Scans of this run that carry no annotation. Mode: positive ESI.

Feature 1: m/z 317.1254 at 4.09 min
      m/e INTENSITY
===================
  98.9783        84
 105.0366       420
 107.0529       153
 116.9897        50
 137.1004        39
 149.0648      1000
 150.0671        98
 177.0134        50
 187.0779        55
 189.0128        39
 199.0825        57
 207.0873        38
 211.0817       107
 219.0249        42
 225.0990        56
 249.0367        55
 250.0934        45
 315.1897       275

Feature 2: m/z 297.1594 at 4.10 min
      m/e INTENSITY
===================
  91.0570       172
 107.0521       638
 119.0536       182
 120.0599       211
 129.0746       388
 133.0687       257
 135.0483       612
 137.0640       166
 197.0176       212
 197.0646       166
 199.0808       165
 211.0827       501
 215.0294       274
 225.0989      1000
 226.1025       217
 227.1122       144
 237.0976       171
 285.1677       185

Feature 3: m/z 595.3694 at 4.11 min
      m/e INTENSITY
===================
 166.0918        35
 343.1772       205
 344.1843       431
 345.1922       578
 346.1956       122
 468.2653        77
 469.2722        77
 470.2814      1000
 471.2846       310
 472.2864        39
 593.3538       160
 595.3699       766

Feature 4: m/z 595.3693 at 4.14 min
      m/e INTENSITY
===================
 166.0917        39
 343.1772        37
 344.1842        91
 345.1927       585
 346.1959       126
 470.2812      1000
 471.2846       313
 472.2872        46
 593.3541        30
 595.3696       705

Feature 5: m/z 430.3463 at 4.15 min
      m/e INTENSITY
===================
 100.0788        28
 125.0998        35
 128.0743       210
 133.1038        22
 161.1375        71
 163.1161        22
 180.1084        27
 181.0534        35
 209.1238        22
 233.0840        58
 245.0780        40
 255.2189        29
 263.0865        41
 301.1052        33
 319.1187        31
 427.2445        24
 428.2530        37
 430.3463      1000

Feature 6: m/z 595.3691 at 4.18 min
      m/e INTENSITY
===================
  89.0621        44
 133.0915        59
 180.1074        45
 303.0957        50
 337.1141        73
 343.1782       114
 344.1822       194
 345.1922       560
 346.1960       128
 421.1683       170
 468.2656        68
 469.2736        43
 470.2805       976
 471.2859       319
 472.2905        44
 592.3369        95
 593.3503       401
 595.3682      1000

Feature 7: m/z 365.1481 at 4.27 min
      m/e INTENSITY
===================
  99.0471       130
 105.0359       112
 107.0883       171
 123.0469       116
 135.1206       138
 165.0967       138
 167.0742       212
 181.0538       130
 209.1208       114
 217.0823       116
 249.1570       224
 267.1670       168
 349.1797       119
 349.2102       195
 349.2605       274
 363.1912       780
 363.2267      1000
 365.1508       625

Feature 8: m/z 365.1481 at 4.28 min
      m/e INTENSITY
===================
  79.0563       112
 107.0882       156
 119.0895       100
 121.0667       105
 125.0991       154
 165.0935       131
 167.0737       130
 180.1053       151
 181.0565       164
 195.1068       108
 209.1181       108
 305.1486       105
 347.1971       139
 349.2090       281
 349.2633       197
 363.1913       728
 363.2242      1000
 365.1476       610

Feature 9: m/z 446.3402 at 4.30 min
      m/e INTENSITY
===================
 128.0742       166
 139.0797        34
 233.0863        38
 271.2143        43
 428.3304      1000
 429.3334       313
 430.3411        61

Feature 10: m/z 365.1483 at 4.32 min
      m/e INTENSITY
===================
 107.0888        46
 126.0934        90
 138.0963        59
 149.0640        49
 167.0753        47
 178.1286       100
 180.1076      1000
 181.1112       140
 209.1226        67
 238.1520        63
 347.2004        46
 347.2441        55
 349.2088       104
 349.2573        66
 363.1906       246
 363.2263       398
 363.2769        49
 365.1516       261

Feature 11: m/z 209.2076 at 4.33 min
      m/e INTENSITY
===================
  77.0407        26
  91.0558        25
  95.0626        95
 105.0369       372
 105.0710        27
 109.0549        23
 109.0795        62
 119.0908        24
 139.1275        87
 149.0636       175
 152.1354       501
 153.1394        52
 165.1438        75
 166.1282        55
 166.1510        29
 174.9912        65
 184.9758        28
 209.2074      1000

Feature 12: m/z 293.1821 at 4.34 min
      m/e INTENSITY
===================
  97.0669        84
 107.0888        61
 121.1040        62
 125.0633       255
 127.1162        79
 135.0843        62
 149.1017        68
 163.1170        83
 197.0184       107
 209.1251        78
 215.0286       151
 221.0761        88
 249.2383       110
 273.1076        89
 274.2257       146
 277.2365      1000
 278.2386        96
 293.1821       364

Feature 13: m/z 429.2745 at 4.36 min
      m/e INTENSITY
===================
 125.0994        11
 165.0966        25
 213.1704        25
 249.0735        11
 267.1307        10
 273.1103        12
 291.1211        11
 353.2607        26
 371.2716        18
 408.2527        13
 408.7589        12
 409.2225        13
 417.2616        12
 417.7648        10
 426.2325        25
 427.2085       297
 427.2758        28
 429.2748      1000

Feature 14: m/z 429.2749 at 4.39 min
      m/e INTENSITY
===================
 107.0894        14
 125.0995        13
 133.1061        15
 136.0801        16
 165.0955        31
 213.1691        22
 245.0777        14
 249.0723        14
 263.0914        15
 353.2588        36
 408.2536        16
 409.2212        14
 417.2625        17
 417.7648        16
 426.2313        29
 427.2098       172
 427.2658        91
 429.2752      1000

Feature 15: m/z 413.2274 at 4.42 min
      m/e INTENSITY
===================
 107.0902        40
 131.0896        38
 133.1045        36
 149.0670        40
 149.1009        60
 159.1225        38
 161.1019        38
 209.1243        42
 245.0779        37
 263.0821        39
 351.1508        70
 367.1931        36
 410.2693        60
 411.1783       128
 411.2117       302
 411.2490       104
 411.2845        93
 413.2274      1000

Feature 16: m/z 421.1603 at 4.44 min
      m/e INTENSITY
===================
 105.0361        14
 109.1030        13
 149.1377        20
 159.1214        16
 161.1368        12
 229.0768        15
 269.1848        25
 323.2469        29
 333.1028        16
 335.1922        18
 341.2589        28
 351.2453        31
 369.2561        30
 387.2635        24
 418.2460        15
 419.2164        92
 419.2536       229
 421.1605      1000

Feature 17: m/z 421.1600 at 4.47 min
      m/e INTENSITY
===================
  81.0725        16
  93.0736        13
 107.0886        12
 109.1040        12
 125.0989        11
 133.1044        14
 149.1362        16
 229.1526        11
 269.1828        19
 323.2470        10
 333.1069        11
 335.1935        16
 341.2583        16
 351.2435        12
 369.2527        27
 387.2656        14
 419.2523       196
 421.1599      1000

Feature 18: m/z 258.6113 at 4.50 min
      m/e INTENSITY
===================
  77.0411        33
  95.0516        57
 105.0365      1000
 106.0399        77
 133.0212        36
 160.9956       143
 163.0800       388
 164.0832        47
 179.0068       304
 197.0180       561
 198.0220        41
 211.0349        47
 215.0295       742
 216.0327        54
 229.0442        38
 233.0410        41

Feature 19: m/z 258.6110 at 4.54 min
      m/e INTENSITY
===================
  77.0417        40
  95.0521        64
 105.0364      1000
 106.0399        92
 160.9958       139
 163.0801       398
 164.0841        49
 179.0074       279
 191.0650        38
 197.0180       510
 198.0219        42
 211.0345        45
 215.0292       717
 216.0327        58
 233.0400        47

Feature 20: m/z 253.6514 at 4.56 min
      m/e INTENSITY
===================
  95.0512        67
 105.0363      1000
 105.0733        35
 106.0392        53
 107.0864        34
 119.0889        31
 147.1205        38
 160.9976        31
 163.0801       347
 179.0081        39
 191.0654        30
 197.0189        58
 205.0806        40
 215.0296       117
 223.0913        48

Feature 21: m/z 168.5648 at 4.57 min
      m/e INTENSITY
===================
  56.9654        34
  77.0413       162
  84.9616       166
  95.0511       238
  96.9971        58
 102.9732        48
 105.0374      1000
 106.0429        78
 112.9947       172
 115.0103       165
 128.9889        62
 131.0069       199
 133.0216       112
 147.0005        62
 147.0370        45
 149.0182        53
 151.0322       101
 167.0264        64

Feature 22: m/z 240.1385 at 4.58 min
      m/e INTENSITY
===================
  77.0410        45
  95.0519        64
 105.0365      1000
 106.0399       106
 163.0803       268
 164.0830        35

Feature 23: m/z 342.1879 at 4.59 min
      m/e INTENSITY
===================
 105.0366       485
 107.0883        99
 145.1054       132
 147.1201       105
 160.9956       187
 163.0801       273
 179.0066       408
 191.0648       156
 197.0184       571
 215.0291      1000
 227.0658       163
 245.0786       313
 247.0965       102
 263.0884       160
 271.1314        98
 295.0944       289
 313.1051       180
 319.1275       101

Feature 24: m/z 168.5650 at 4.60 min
      m/e INTENSITY
===================
  56.9690        93
  70.9827        65
  77.0403       234
  82.9794        44
  84.9618       191
  95.0512       380
 105.0374      1000
 106.0388       103
 112.9940       229
 115.0097       218
 128.9917        61
 131.0049       300
 132.0082        46
 133.0216        61
 149.0165       168
 151.0315        67
 163.0321        51
 167.0287        57

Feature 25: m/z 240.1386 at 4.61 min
      m/e INTENSITY
===================
  77.0412        44
  95.0518        59
 105.0366      1000
 106.0403       100
 163.0805       242
 164.0836        31

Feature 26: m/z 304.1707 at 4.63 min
      m/e INTENSITY
===================
 105.0364       240
 160.9957       175
 179.0069       374
 191.0647       156
 197.0181       737
 207.0597       101
 209.0748       121
 213.0861       125
 215.0291      1000
 229.0811       126
 231.0984       272
 247.0925       257
 251.1030       149
 269.1143       621
 271.1309       135
 287.1255       752
 288.1274        98
 295.0952       139

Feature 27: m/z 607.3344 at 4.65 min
      m/e INTENSITY
===================
 180.1077       120
 261.1169        81
 269.1148        66
 277.2253        31
 287.1250       102
 333.1855        33
 351.1940       108
 353.2402        49
 365.1483        51
 366.1509        51
 367.2210        52
 369.2069       378
 370.2102        75
 387.2172      1000
 388.2213       205
 605.3481        56
 607.3335       109

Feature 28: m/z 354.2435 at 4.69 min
      m/e INTENSITY
===================
 131.0877        80
 145.1061        76
 203.0649       132
 215.0284        75
 229.0806       111
 241.1097        75
 247.0929        95
 269.1140       126
 283.1308       149
 287.1204       114
 289.2363       169
 307.2463       275
 334.2457        77
 335.2798       131
 351.1910       120
 351.2231       135
 352.2281       404
 354.2422      1000

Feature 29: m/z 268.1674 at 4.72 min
      m/e INTENSITY
===================
  95.0883       133
 105.0359       194
 107.0892       104
 111.0810        90
 121.1045       130
 123.0851       104
 125.1010        96
 149.0639       475
 157.1058        89
 173.0997       135
 196.1730       248
 197.0207        88
 207.1412       273
 215.0289       165
 231.1017        91
 247.0930       104
 249.1529       379
 268.1670      1000

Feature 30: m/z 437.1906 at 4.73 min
      m/e INTENSITY
===================
 175.1166        38
 235.1392        74
 377.1678        72
 417.2737        36
 435.1754      1000
 435.2506       163
 435.2843       287
 437.1859        62

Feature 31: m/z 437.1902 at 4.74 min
      m/e INTENSITY
===================
 175.1167        64
 235.1391       114
 317.1462        31
 377.1687       102
 417.2728        31
 435.1750      1000
 435.2494       164
 435.2838       258
 437.1880        72

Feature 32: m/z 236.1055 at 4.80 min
      m/e INTENSITY
===================
  97.1033       106
 105.0356       475
 107.0884       112
 109.1019        94
 153.0261       241
 163.0809       128
 171.0364       441
 175.0331       108
 183.0368       190
 189.0481       580
 193.0429       123
 197.0554        97
 199.0711       110
 201.0484       209
 207.0587       252
 209.0555       246
 219.0569       108
 227.0652      1000

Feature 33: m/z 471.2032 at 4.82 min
      m/e INTENSITY
===================
 180.1072        82
 227.0652       292
 227.1343        78
 245.0758       831
 245.1447        72
 246.0795        81
 259.0941        75
 261.1156       190
 263.0874      1000
 264.0904        76
 283.0932       104
 301.1039       733
 302.1080       119
 319.1156       354
 429.2725       431
 430.2753       117
 447.2828       147
 471.2031       945

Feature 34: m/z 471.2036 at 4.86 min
      m/e INTENSITY
===================
 227.0646        53
 245.0758       225
 261.1172        79
 263.0871       245
 301.1040       175
 319.1154        83
 353.2576        90
 408.2544        42
 427.2280        41
 429.2736      1000
 430.2764       278
 431.2805        45
 445.2388       102
 447.2861       122
 463.2491        82
 469.2545        38
 469.3399        43
 471.2041       232

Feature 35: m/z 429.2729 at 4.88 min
      m/e INTENSITY
===================
 125.0995        16
 227.1342        21
 245.1450        15
 353.2565        27
 427.2573       470
 429.2733      1000

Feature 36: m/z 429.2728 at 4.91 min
      m/e INTENSITY
===================
 125.0985        17
 230.1274        23
 353.2579        13
 427.2571       423
 429.2729      1000

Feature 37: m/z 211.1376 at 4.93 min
      m/e INTENSITY
===================
  77.0414        80
  79.0559        43
  81.0355        65
  81.0722        67
  84.9624        77
  91.0567        79
  95.0507       120
 105.0065        38
 105.0366      1000
 105.0719        74
 106.0378        57
 115.0112        33
 131.0912        54
 133.1020        65
 147.1201        36
 149.0639       577
 150.0661        52
 209.2064        40

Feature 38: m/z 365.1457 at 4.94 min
      m/e INTENSITY
===================
  99.0840       116
 135.0838       109
 149.0635       119
 165.0950        95
 211.0692        95
 215.0296       104
 229.0810       195
 235.0912       151
 247.0913       403
 267.0974       160
 278.2169       124
 285.1078       287
 307.1958        94
 321.2590       118
 346.2883       139
 349.2112       110
 363.2234      1000
 365.1458       676

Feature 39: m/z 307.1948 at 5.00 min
      m/e INTENSITY
===================
  91.0567        84
 105.0367        86
 105.0703        87
 107.0520        82
 131.0897        75
 149.1001       100
 165.0942        76
 166.9610        94
 193.1211        75
 201.0494        76
 217.0788       155
 220.2118        78
 235.0906       165
 247.1343        80
 291.2506       193
 305.1502        79
 305.1810       240
 307.1956      1000

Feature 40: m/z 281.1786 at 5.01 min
      m/e INTENSITY
===================
  81.0715       128
  95.0877       159
 105.0356       229
 105.0716       186
 107.0498       168
 107.0859       225
 183.0836       149
 197.0605       207
 199.0770       206
 207.0862       132
 211.0807      1000
 213.0960       142
 217.0787       121
 225.0981       290
 239.1154       133
 247.0903       152
 265.1469       132
 281.1785       342

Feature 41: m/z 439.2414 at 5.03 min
      m/e INTENSITY
===================
 109.1029       105
 119.0875        71
 121.1016        77
 123.0578       192
 125.0990        70
 131.0872        69
 133.1038        64
 135.0829        75
 141.0690       202
 161.1364        69
 215.0269        68
 233.0820        80
 249.1527       138
 387.2130        81
 436.2850       748
 437.2719       482
 437.3008       564
 439.2421      1000

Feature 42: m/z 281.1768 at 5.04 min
      m/e INTENSITY
===================
 105.0352       137
 107.0510       254
 117.0724       120
 123.0478        78
 131.0885        90
 133.0681       262
 147.0841       110
 155.0858        74
 165.0719        78
 183.0843        82
 193.0705        77
 197.0639       136
 199.0797       264
 210.1903       337
 211.0802      1000
 212.0834       130
 213.0959       113
 225.0962       178

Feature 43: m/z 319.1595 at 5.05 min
      m/e INTENSITY
===================
 107.0505        38
 107.0880        50
 125.0971        38
 133.0668        42
 133.1020        48
 145.1059        49
 149.0656        62
 159.1210        39
 197.0181        54
 197.1200       160
 203.0645        41
 211.0769        42
 215.0271        51
 217.0818        46
 273.1052        42
 317.1822        96
 317.2198        40
 319.1602      1000

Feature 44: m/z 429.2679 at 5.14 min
      m/e INTENSITY
===================
 105.0369        22
 107.0882        16
 109.1056        23
 121.1049        19
 125.0991        22
 133.1042        20
 147.1182        17
 230.1260        20
 295.2310        17
 315.1258        19
 355.2708        54
 356.2753        24
 371.2695        22
 387.2139        18
 426.2665        23
 427.2372        34
 427.2763        32
 429.2724      1000

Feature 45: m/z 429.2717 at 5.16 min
      m/e INTENSITY
===================
 145.1035        63
 147.1200        58
 159.1199        55
 161.1369        35
 199.1522        50
 213.1695        74
 227.1840        52
 245.1591        58
 247.1757        34
 254.2095        36
 261.1914        45
 337.2602        46
 355.2724      1000
 356.2755       365
 357.2795        42
 373.2816        73
 427.2306        43
 429.2724       786

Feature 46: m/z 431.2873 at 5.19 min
      m/e INTENSITY
===================
 107.0877        12
 119.0871        12
 123.1180        12
 125.0990        21
 145.1049        12
 147.1197        19
 159.1197        12
 161.1369        11
 213.1690        13
 227.1336        14
 245.1512        19
 335.1908        21
 355.2717       141
 356.2747        56
 357.2770        28
 411.2298        36
 429.2708       130
 431.2874      1000

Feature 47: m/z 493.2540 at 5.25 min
      m/e INTENSITY
===================
 107.0881        19
 109.1033        18
 165.0936        27
 167.0739        25
 175.1165        15
 180.1045        30
 227.1335        19
 233.0833        25
 249.1149        67
 263.0870        18
 267.1607        17
 305.1412        31
 431.2533        24
 449.2667        29
 455.1970        16
 490.3030        41
 491.3050       228
 493.2531      1000

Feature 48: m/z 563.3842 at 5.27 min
      m/e INTENSITY
===================
 125.0991        13
 171.1058         8
 189.1159        13
 227.1327        29
 261.1146        27
 267.1611        13
 323.1902        29
 335.1903        11
 337.1142        11
 397.2301        10
 421.2633         9
 445.2651        11
 447.2836        27
 503.3071        10
 505.3274        11
 560.3380        23
 561.3521       222
 563.3867      1000

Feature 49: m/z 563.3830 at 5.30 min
      m/e INTENSITY
===================
 125.0981        18
 180.1061        19
 227.1325        23
 261.1151        29
 277.1836        19
 323.1888        38
 337.1128        19
 351.2218        16
 357.2883        15
 363.2213        16
 421.2617        15
 445.2665        25
 447.2829        32
 503.3102        26
 505.3228        21
 560.3415        45
 561.3536       370
 563.3828      1000

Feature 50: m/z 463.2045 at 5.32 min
      m/e INTENSITY
===================
 135.1205        11
 145.1019        11
 180.1035        11
 233.0833        31
 243.0898        22
 261.1130        17
 279.1651        10
 305.1448         9
 337.2150        10
 347.1184       209
 348.1229        52
 351.1891        10
 443.2897        15
 460.2802        17
 460.3391        12
 461.2619       106
 461.2929        85
 463.2047      1000

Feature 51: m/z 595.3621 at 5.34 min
      m/e INTENSITY
===================
 180.1058      1000
 181.1089       106
 303.1774       207
 304.1805        42
 305.1926        62

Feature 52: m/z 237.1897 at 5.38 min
      m/e INTENSITY
===================
  81.0723        48
  93.0702        78
  95.0519       108
 105.0358      1000
 105.0725        52
 107.0909        42
 109.1024        51
 117.0695        40
 137.0599        54
 151.1177        52
 163.0784       229
 171.0332        46
 179.0272        43
 184.0965        46
 189.0472        50
 209.0560        46
 215.0650        56
 224.1360        40

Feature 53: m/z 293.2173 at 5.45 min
      m/e INTENSITY
===================
  93.0700        75
  95.0500        52
  95.0867        83
 105.0697        51
 107.0512        93
 107.0877        85
 133.1027        57
 147.1204        54
 149.1000        69
 153.1283        56
 154.1257       165
 197.0169        63
 215.0265        62
 224.2054      1000
 225.2087       171
 234.2267       110
 273.2069        48
 276.2392        65

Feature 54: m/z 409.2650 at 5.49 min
      m/e INTENSITY
===================
  81.0712        21
 109.1039        23
 131.0887        21
 133.0999        26
 145.1042        32
 151.1172        21
 195.1289        21
 247.0888        26
 269.1418        35
 335.1897        25
 353.2098        32
 355.2689        35
 385.1954        35
 389.2369        28
 406.2267        22
 407.2482       185
 407.3392        21
 409.2646      1000

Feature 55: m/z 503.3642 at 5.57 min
      m/e INTENSITY
===================
 145.1041        11
 165.0928        11
 173.1344        10
 175.1142        11
 180.1070        10
 233.0838        13
 261.1144        43
 262.1202        19
 267.1619        19
 345.2101        13
 355.2730        19
 429.2458        13
 447.2514        28
 500.3120        23
 500.3553        10
 501.2955       104
 501.3463       138
 503.3651      1000

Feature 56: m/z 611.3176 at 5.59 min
      m/e INTENSITY
===================
 125.0980        19
 189.1174        16
 197.0826        32
 211.0989        57
 213.1146        18
 227.1324        39
 267.1607        12
 355.2726        21
 369.1577        15
 401.2260        12
 415.2423        13
 423.2079       177
 424.2102        44
 437.2253        91
 438.2289        22
 608.3727        20
 609.3405        56
 611.3171      1000

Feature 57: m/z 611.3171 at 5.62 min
      m/e INTENSITY
===================
 125.0979        16
 189.1168        16
 197.0831        23
 211.0977        63
 213.1183        26
 227.1335        42
 401.2242        15
 413.2765        16
 423.2084       191
 424.2112        46
 437.2240        93
 438.2260        23
 557.2795        17
 575.2947        17
 608.3264        15
 608.3965        17
 609.3360        54
 611.3172      1000

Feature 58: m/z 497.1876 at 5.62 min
      m/e INTENSITY
===================
  95.0883         8
 121.1023         8
 133.0875        10
 145.1034        10
 147.1212         8
 157.0868        17
 165.0934         8
 233.0830       222
 234.0860        28
 261.1141        23
 305.1049        17
 381.1028       240
 382.1070        58
 383.1088         8
 447.2481        11
 494.3295        12
 495.3016        32
 497.1888      1000

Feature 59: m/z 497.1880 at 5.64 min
      m/e INTENSITY
===================
  95.0877         8
 129.0539        17
 133.1010         8
 157.0861         8
 165.0947         9
 233.0830       243
 234.0861        35
 261.1149        17
 277.0738        46
 305.1034        10
 381.1025       242
 382.1063        59
 431.2750         9
 447.2496        11
 494.2887         8
 494.3286         9
 495.3013        26
 497.1885      1000

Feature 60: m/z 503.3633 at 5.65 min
      m/e INTENSITY
===================
 135.0832        14
 165.0916        13
 261.1156        24
 263.0856        12
 267.1647        19
 309.2626        12
 317.1804        18
 345.2101        16
 399.1584        22
 417.1735        19
 431.2695        16
 444.3216        26
 447.2516        20
 465.2604        18
 500.2001        13
 501.2939        93
 501.3487       188
 503.3650      1000

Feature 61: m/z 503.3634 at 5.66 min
      m/e INTENSITY
===================
 119.0886        15
 125.0990        19
 147.1197        15
 151.1149        18
 233.0803        18
 261.1157        28
 263.0860        21
 267.1600        16
 309.2664        25
 317.1762        41
 345.2080        14
 399.1603        17
 425.1906        16
 444.3176        29
 447.2466        16
 501.2932       110
 501.3481       216
 503.3646      1000

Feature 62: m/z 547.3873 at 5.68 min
      m/e INTENSITY
===================
 233.0829        28
 320.1436       144
 321.1493        41
 335.2244        29
 337.1112        70
 445.2343        24
 544.3479        30
 545.2625       773
 545.3645       278
 547.3896      1000

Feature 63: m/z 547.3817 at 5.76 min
      m/e INTENSITY
===================
 233.0820        37
 261.1136        47
 320.1441       154
 321.1479        53
 335.2254        48
 337.1100       113
 337.2438        40
 544.3401        41
 545.2620       996
 545.3669       475
 547.3816      1000

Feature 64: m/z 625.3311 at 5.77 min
      m/e INTENSITY
===================
 211.0972        52
 227.1316        34
 437.2226       157
 438.2252        43
 476.0024        31
 477.9985        49
 540.0154       125
 558.0275        45
 622.0404      1000
 623.0432       240
 625.3313       554

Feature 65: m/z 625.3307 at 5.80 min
      m/e INTENSITY
===================
 211.0974        73
 227.1315        41
 437.2227       204
 438.2264        51
 476.0020        31
 477.9972        48
 540.0153       120
 558.0270        47
 622.0403      1000
 623.0433       237
 625.3311       677

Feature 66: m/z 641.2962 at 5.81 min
      m/e INTENSITY
===================
 189.1137        51
 227.1312       539
 228.1349        87
 245.0736       134
 263.0855       275
 301.1023        90
 335.2251       139
 337.1105        48
 337.2413        70
 397.1589        53
 415.1723       119
 453.1879       801
 454.1908       207
 471.1982       365
 472.2032        86
 638.4001        74
 639.3506       125
 641.2968      1000

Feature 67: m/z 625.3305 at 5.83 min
      m/e INTENSITY
===================
 393.9770        34
 437.2241        48
 476.0024        31
 477.9976        49
 540.0159       128
 558.0286        43
 622.0407      1000
 623.0437       249
 625.3314       152

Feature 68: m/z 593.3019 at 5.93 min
      m/e INTENSITY
===================
 211.0790       149
 223.0789       145
 237.0947       105
 239.0749       132
 265.0901       105
 277.1793       136
 279.1467        98
 293.1228       103
 311.1334       204
 337.1102       613
 338.1150       148
 398.1951       100
 399.1655        82
 575.2896       470
 576.2944       211
 590.4057       176
 591.3381       252
 591.4162      1000

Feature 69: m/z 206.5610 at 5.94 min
      m/e INTENSITY
===================
  56.9681        37
  77.0399       197
  95.0497       122
 105.0359      1000
 106.0389       101
 117.0037        59
 160.9930       215
 179.0054       544
 197.0154       881
 198.0217        44

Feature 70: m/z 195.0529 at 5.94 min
      m/e INTENSITY
===================
  56.9657        40
  77.0405       157
  95.0508       260
 105.0358      1000
 105.0714        59
 117.0025       104
 135.0458        80
 160.9929       200
 165.9973        53
 179.0057       415
 184.0088        36

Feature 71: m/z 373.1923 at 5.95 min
      m/e INTENSITY
===================
  95.0864        46
 105.0355       214
 107.0871        47
 119.0872        41
 121.1024        47
 133.1024        51
 135.1184        60
 147.1193        61
 149.0623      1000
 149.1342        42
 150.0668        68
 161.1360        54
 175.1519        42
 285.0703        44
 337.2595        47
 355.2694        42
 357.2849       111
 371.2831        91

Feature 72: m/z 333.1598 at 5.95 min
      m/e INTENSITY
===================
 105.0352       405
 106.0387        37
 149.0622      1000
 150.0657       127
 179.0046        53
 197.0157        90
 215.0267       126

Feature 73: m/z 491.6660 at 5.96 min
      m/e INTENSITY
===================
 105.0352       441
 106.0387        37
 149.0624       680
 150.0659        68
 179.0049        55
 197.0159        81
 215.0267       106
 267.0592        76
 285.0701        89
 334.1033      1000
 335.1063       133
 345.0711        39
 371.0879       148
 372.0914        31
 389.0985        98
 475.1165       349
 476.1197       100

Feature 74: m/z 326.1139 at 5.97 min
      m/e INTENSITY
===================
  95.0509        38
 105.0353       888
 106.0387        69
 149.0622      1000
 150.0653        91
 181.0379        46
 199.0489       169
 200.0528        36
 207.0531        38
 225.0654       117
 303.0770        60

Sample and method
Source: Homo sapiens
Mass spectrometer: impact
Material: Urine
Method: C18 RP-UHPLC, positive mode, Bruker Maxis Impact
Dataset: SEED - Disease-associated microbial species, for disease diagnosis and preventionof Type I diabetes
